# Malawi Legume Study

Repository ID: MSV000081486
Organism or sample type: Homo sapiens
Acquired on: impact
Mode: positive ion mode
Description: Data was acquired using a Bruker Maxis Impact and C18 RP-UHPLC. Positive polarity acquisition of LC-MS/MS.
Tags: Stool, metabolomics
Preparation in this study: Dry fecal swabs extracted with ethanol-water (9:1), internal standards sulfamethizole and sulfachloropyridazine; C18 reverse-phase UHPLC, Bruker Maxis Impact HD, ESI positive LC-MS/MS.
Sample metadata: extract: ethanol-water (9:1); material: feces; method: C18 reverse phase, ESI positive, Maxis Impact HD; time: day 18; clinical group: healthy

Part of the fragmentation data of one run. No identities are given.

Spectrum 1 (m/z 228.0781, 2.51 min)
123.0445	31
160.9836	8
165.0584	9
179.0008	23
197.0123	35
203.0011	7
215.0224	19
218.1390	9
221.0110	21
228.0781	100

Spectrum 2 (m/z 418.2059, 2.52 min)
123.0440	36
124.0468	2
165.0540	18
235.1436	3
236.1285	100
237.1304	13
253.1546	88
254.1575	16
399.1932	2
418.2057	66

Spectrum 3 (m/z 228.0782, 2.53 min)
123.0450	27
124.0471	8
160.9931	11
179.0011	11
185.0701	7
197.0113	21
202.9962	7
215.0249	6
221.0166	11
228.0780	100

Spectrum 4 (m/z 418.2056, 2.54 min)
89.1073	2
123.0441	41
124.0478	4
165.0548	15
235.1457	5
236.1277	100
237.1306	14
253.1549	94
254.1568	17
418.2060	65

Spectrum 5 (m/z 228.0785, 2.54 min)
123.0435	32
179.0059	5
184.9950	6
186.9604	5
197.0129	31
198.0155	5
203.0029	9
215.0245	14
221.0177	9
228.0799	100

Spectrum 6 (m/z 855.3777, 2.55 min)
435.1429	7
439.1352	12
439.1866	100
440.1875	20
441.1797	4
442.3914	6
493.1068	4
563.7858	5
609.0880	5
644.0306	4

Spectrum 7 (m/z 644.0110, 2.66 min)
206.1163	7
266.9903	8
312.9227	11
408.9843	7
429.0261	7
446.1691	7
478.0935	7
485.0586	8
610.3228	9
644.0141	100

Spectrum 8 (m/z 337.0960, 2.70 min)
128.0711	56
132.0464	22
149.0726	24
166.0944	22
188.0682	21
195.1228	23
205.1002	100
206.0961	34
317.1490	36
335.1372	20

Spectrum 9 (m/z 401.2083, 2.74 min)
123.0421	10
220.1333	45
221.1369	6
236.1258	36
237.1328	13
237.1624	29
238.1621	8
253.1564	22
254.1630	6
401.2079	100

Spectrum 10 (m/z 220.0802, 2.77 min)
107.0477	22
123.0419	12
142.0776	12
177.0773	13
187.0831	16
197.0083	28
205.0814	14
211.0289	11
215.0192	14
220.0841	100

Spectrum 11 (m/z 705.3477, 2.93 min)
137.0619	16
234.0632	8
292.0883	9
323.0911	32
377.9465	8
422.1609	11
439.1880	18
440.1885	15
644.0194	61
705.3468	100

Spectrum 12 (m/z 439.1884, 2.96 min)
137.0619	12
201.0608	8
263.0685	6
291.0708	5
296.0966	6
323.0931	19
422.1595	10
423.1637	6
437.1992	8
439.1882	100

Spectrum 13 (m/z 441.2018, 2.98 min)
137.0608	35
161.0068	13
201.0598	31
288.1175	25
325.1060	13
399.9362	13
422.1579	13
424.1749	18
439.1922	17
441.1967	100

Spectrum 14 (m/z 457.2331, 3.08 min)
144.1024	32
154.0948	20
180.1011	11
206.1153	39
277.1928	10
291.1695	52
299.1301	10
309.1784	52
310.1809	13
457.2328	100

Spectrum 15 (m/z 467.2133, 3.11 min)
133.0255	46
167.0706	43
219.0480	43
337.2525	63
373.2733	100
385.1540	47
434.1916	58
451.2312	69
465.1471	71
465.2340	63

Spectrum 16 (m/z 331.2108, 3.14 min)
107.0482	4
121.0272	4
141.0377	4
149.0598	18
229.0785	5
267.9549	4
285.2169	5
294.2325	5
329.1835	5
331.2090	100

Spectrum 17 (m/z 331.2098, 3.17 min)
149.0603	17
171.1134	4
201.0453	4
205.0402	4
214.0765	3
247.0638	3
312.2684	4
313.1282	3
329.1920	13
331.2103	100

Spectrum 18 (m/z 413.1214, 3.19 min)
100.0736	6
179.0086	7
188.9394	6
225.1161	5
315.1230	6
321.0505	11
376.0801	6
389.8860	6
410.2083	6
413.1212	100

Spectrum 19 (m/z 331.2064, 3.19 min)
79.0546	6
99.1191	6
136.0813	7
140.0497	7
146.0941	7
149.0597	19
209.1068	6
291.9716	7
329.1959	19
331.2078	100

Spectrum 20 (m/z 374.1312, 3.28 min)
271.0912	29
281.0804	21
297.0738	14
297.9721	13
313.1054	79
314.1039	29
348.9914	12
355.1183	100
356.1224	30
374.1314	18

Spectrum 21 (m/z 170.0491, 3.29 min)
78.9957	5
91.0527	5
94.0309	5
105.0689	100
106.0729	6
123.0771	5
125.0921	5
133.0630	8
143.9695	5
170.0517	48

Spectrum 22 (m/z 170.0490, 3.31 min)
105.0692	100
106.0707	22
110.9727	9
122.0326	15
128.0496	13
136.9302	11
148.0193	9
152.0208	10
154.0844	11
170.0476	60

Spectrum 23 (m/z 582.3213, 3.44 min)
144.0807	13
174.8542	14
254.1374	12
307.8826	12
475.4160	12
511.2300	12
562.2372	19
579.8589	16
580.3385	22
582.3223	100

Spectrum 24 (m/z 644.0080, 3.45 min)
120.0823	8
233.0963	8
309.1107	11
334.2067	8
380.0035	9
451.5085	9
549.4229	10
641.0097	9
641.3460	9
644.0101	100

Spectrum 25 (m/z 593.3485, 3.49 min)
162.0950	8
166.0879	8
177.1156	7
211.1249	12
343.1646	100
344.1731	23
466.2432	7
467.2432	9
591.2497	7
591.3227	61

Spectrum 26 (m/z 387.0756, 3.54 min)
135.1214	51
257.0782	100
263.0536	56
279.0686	48
325.1053	45
326.0813	58
353.1274	54
369.0990	57
385.0322	76
387.0746	50

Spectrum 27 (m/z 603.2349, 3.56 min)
201.0562	46
256.0598	55
298.1077	29
299.1082	14
315.1339	35
323.0905	17
422.1635	29
439.1874	25
440.1960	14
603.2352	100

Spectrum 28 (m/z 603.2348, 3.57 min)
123.0449	36
201.0547	40
256.0613	62
315.1378	29
323.0896	25
422.1657	28
439.1837	29
440.1878	22
479.1816	37
603.2323	100

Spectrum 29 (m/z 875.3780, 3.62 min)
219.1243	3
331.0592	3
501.8538	3
567.2108	4
597.2146	4
648.3174	3
737.3046	5
755.9744	3
775.1884	3
875.3854	100

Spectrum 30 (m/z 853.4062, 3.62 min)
256.0609	21
298.1067	25
323.0902	100
324.0984	22
422.1689	18
439.1903	25
587.2424	28
617.2513	30
618.2432	19
853.3972	66

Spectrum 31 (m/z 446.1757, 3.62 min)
128.0633	16
178.0900	12
225.1731	11
314.1096	10
338.1297	13
428.3157	13
430.3355	100
431.3445	21
444.2916	11
446.1802	29

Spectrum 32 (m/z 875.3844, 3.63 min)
302.0702	3
431.6797	2
462.0093	2
489.1946	2
666.2153	3
738.3068	3
742.6713	2
782.4239	2
842.3475	2
875.3832	100

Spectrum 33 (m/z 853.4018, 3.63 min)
201.0536	32
298.1149	20
323.0923	100
392.1550	15
422.1664	32
439.1931	34
440.1853	18
587.2302	28
617.2394	20
853.4107	46

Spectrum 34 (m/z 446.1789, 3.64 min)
128.0698	9
137.0661	6
157.0903	4
269.1026	4
273.2294	7
291.1528	4
430.3320	100
431.2665	4
431.3344	29
446.1822	8

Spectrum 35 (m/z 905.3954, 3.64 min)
345.0752	3
489.2047	3
591.2687	2
597.2216	4
599.2330	2
612.2402	3
696.2925	2
767.3177	2
890.3818	2
905.3954	100

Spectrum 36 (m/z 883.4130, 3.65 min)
298.1106	12
315.1309	16
323.0925	100
324.0939	28
422.1671	23
439.1862	58
440.1871	15
617.2536	71
618.2532	25
883.4111	66

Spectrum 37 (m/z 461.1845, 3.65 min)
271.0997	7
277.1092	10
314.1029	8
321.1132	6
337.1205	6
355.1348	8
393.6590	10
399.1677	7
433.2985	9
461.1826	100

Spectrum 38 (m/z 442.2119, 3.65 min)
137.0597	100
250.1425	46
256.0642	10
267.1702	76
268.1761	17
291.0662	11
323.0911	41
324.1006	15
422.1646	14
439.1863	16

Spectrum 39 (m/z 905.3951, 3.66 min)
461.1871	1
489.1970	1
567.1994	1
597.2209	6
598.2278	3
611.2341	1
612.2397	2
875.3302	1
903.3788	1
905.3949	100

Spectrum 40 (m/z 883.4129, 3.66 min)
291.0646	22
298.1112	14
323.0930	100
324.0952	27
422.1647	16
439.1893	62
440.1892	15
617.2500	68
618.2622	16
883.4121	71

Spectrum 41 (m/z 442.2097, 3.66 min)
137.0603	86
169.1020	17
201.0525	16
250.1426	60
256.0636	20
263.0706	22
267.1702	100
268.1798	28
323.0891	69
439.1894	21

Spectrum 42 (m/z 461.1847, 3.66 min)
124.0782	20
134.0875	11
137.0585	15
151.0771	14
255.0739	13
315.1234	11
324.0982	13
364.1497	16
392.1454	13
461.1857	100

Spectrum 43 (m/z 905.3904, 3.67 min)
312.7388	2
489.2032	5
508.2097	2
544.2314	2
597.2181	2
639.2178	2
884.4174	2
902.4396	3
903.3779	13
905.3959	100

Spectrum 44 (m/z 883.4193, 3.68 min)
256.0647	32
291.0634	30
323.0886	97
324.0938	23
325.0976	20
422.1619	28
439.1866	45
615.2353	27
617.2540	72
883.4146	100

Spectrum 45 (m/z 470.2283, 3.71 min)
93.0566	7
138.0571	16
182.0917	7
285.1233	6
324.1399	7
345.1440	100
346.1413	11
347.1534	11
468.1848	6
468.2592	8

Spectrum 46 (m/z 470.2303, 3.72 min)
156.0791	19
317.1343	13
345.1443	100
346.1447	12
384.7966	9
406.1769	10
431.2611	10
461.2108	9
468.3164	11
470.2293	27

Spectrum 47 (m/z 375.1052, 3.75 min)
129.1359	11
149.0601	21
237.0565	10
273.2191	10
324.1946	12
331.2232	11
345.0591	45
353.8194	11
360.0793	13
375.1091	100

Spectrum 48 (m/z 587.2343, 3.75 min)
164.0726	5
180.0977	3
211.1237	3
225.1390	3
343.1654	100
344.1670	10
439.1822	3
466.2316	6
467.2399	5
587.2392	6

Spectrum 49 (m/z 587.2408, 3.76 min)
164.0712	6
201.0572	2
225.1378	4
283.1471	2
343.1660	100
344.1667	12
463.1845	3
466.2342	3
467.2462	3
587.2357	7

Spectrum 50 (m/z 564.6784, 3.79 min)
80.0523	25
89.0592	23
133.0878	100
156.1024	12
177.0554	12
177.1126	41
199.1247	16
217.1196	14
221.1378	24
443.2757	12

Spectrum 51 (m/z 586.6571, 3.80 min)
133.0870	4
144.0762	3
166.0913	3
269.1233	4
343.1656	100
344.1684	10
465.2303	3
466.2354	6
467.2414	6
586.6659	10

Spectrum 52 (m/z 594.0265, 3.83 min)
133.0844	4
164.0723	7
180.1017	4
343.1660	100
344.1670	25
345.1702	5
466.2356	5
467.2423	6
591.3185	44
592.3214	27

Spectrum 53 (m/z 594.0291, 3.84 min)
89.0576	4
164.0690	3
177.1113	4
343.1657	100
344.1671	19
345.1734	5
466.2372	4
467.2395	6
591.3192	42
592.3226	15

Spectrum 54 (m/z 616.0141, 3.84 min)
89.0607	100
133.0904	77
186.9693	50
245.9376	58
269.9355	48
271.9433	50
369.1921	49
393.9722	61
614.2905	53
616.0154	72

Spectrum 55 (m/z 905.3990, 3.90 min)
200.1365	12
599.2354	18
611.1683	15
641.2588	24
642.2541	30
669.6620	13
827.8392	14
840.1415	17
901.4012	14
905.3951	100

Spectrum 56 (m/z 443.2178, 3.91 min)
137.0592	100
250.1385	35
267.1693	73
325.1108	12
353.1003	10
425.3031	10
434.7181	17
440.3170	12
441.2097	14
443.2186	69

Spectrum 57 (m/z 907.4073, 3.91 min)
589.6403	5
641.2519	17
642.2398	17
643.2462	6
662.6893	5
664.8741	6
722.2729	6
876.9207	7
905.3894	21
907.4117	100

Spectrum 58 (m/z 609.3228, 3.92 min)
180.1040	100
226.1257	12
287.1476	12
303.1742	30
304.1731	11
317.1629	11
397.1099	11
484.2531	12
549.2109	14
587.2496	12

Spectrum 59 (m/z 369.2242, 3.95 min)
144.0606	10
151.0851	15
190.1168	11
197.1316	11
200.0998	10
268.0406	11
336.7982	11
361.0774	10
367.2712	11
369.2202	100

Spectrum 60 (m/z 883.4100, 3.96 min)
179.0699	17
250.1408	21
265.0815	15
267.1724	83
293.1476	72
308.0689	21
325.1039	56
351.0863	88
352.0887	18
883.4161	100
